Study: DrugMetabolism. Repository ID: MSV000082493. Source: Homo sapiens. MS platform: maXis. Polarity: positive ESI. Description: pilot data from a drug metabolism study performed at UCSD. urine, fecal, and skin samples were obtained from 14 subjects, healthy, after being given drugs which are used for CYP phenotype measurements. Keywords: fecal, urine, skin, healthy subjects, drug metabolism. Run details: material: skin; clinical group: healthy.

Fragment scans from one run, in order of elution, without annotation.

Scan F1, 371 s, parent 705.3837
137.102 2
175.131 2
251.186 2
299.280 3
322.219 2
337.109 4
365.137 33
366.139 7
585.438 4
612.652 3
625.487 4
703.463 6
703.511 4
705.383 100

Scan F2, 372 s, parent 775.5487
115.071 58
117.087 65
175.131 78
186.122 100
215.144 85
233.173 53
244.166 71
273.187 78
302.209 54
331.230 39
389.251 42
447.290 53
505.337 43
563.375 45

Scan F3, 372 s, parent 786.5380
175.129 1
186.121 2
273.181 1
365.136 2
505.332 2
691.493 1
783.535 5
783.573 3
783.874 6
784.053 2
784.086 2
784.201 4
784.543 4
786.538 100

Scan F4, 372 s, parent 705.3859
89.054 3
133.089 4
175.133 10
177.110 6
301.080 3
365.139 33
366.136 6
585.435 4
625.479 3
663.320 3
702.522 5
703.484 4
703.513 4
705.384 100

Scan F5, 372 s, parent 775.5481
99.076 37
115.072 39
117.088 73
175.131 45
186.123 94
215.144 100
233.172 41
244.165 93
273.187 97
302.210 48
331.226 47
389.252 49
447.291 48
621.422 35

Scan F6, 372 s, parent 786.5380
117.084 1
186.122 1
365.135 2
505.328 1
563.373 1
737.500 1
783.542 3
783.869 3
784.061 5
784.203 3
784.550 4
784.876 1
785.031 2
786.538 100

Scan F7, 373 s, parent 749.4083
117.088 5
157.100 4
233.179 5
273.181 3
405.182 2
629.457 3
629.496 3
669.512 4
745.174 3
745.513 7
745.838 5
746.178 5
747.544 4
749.406 100

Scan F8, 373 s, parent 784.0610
115.068 32
117.088 28
186.125 27
215.143 26
233.176 48
244.164 52
302.209 32
365.140 51
389.253 32
447.294 25
505.336 32
691.496 37
781.605 28
784.060 100

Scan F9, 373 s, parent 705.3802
89.052 3
117.088 3
157.119 3
233.172 4
245.031 3
291.227 3
365.136 32
366.141 10
625.499 8
701.509 6
702.521 4
703.464 3
703.507 4
705.382 100

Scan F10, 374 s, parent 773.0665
117.087 49
175.131 45
186.123 59
215.143 61
233.173 37
244.165 70
273.186 70
389.251 47
447.294 61
505.334 53
563.374 43
621.419 59
737.502 40
771.512 100

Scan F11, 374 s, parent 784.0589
175.133 25
214.140 19
215.140 28
244.163 19
273.193 28
447.290 27
505.343 34
563.366 21
621.412 22
679.460 24
737.514 19
775.550 19
776.055 27
784.062 100

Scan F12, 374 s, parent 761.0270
87.039 27
99.077 29
108.082 37
115.072 25
117.087 71
137.103 51
157.119 29
159.135 26
166.127 46
175.132 92
204.153 65
233.174 100
262.196 34
291.216 61
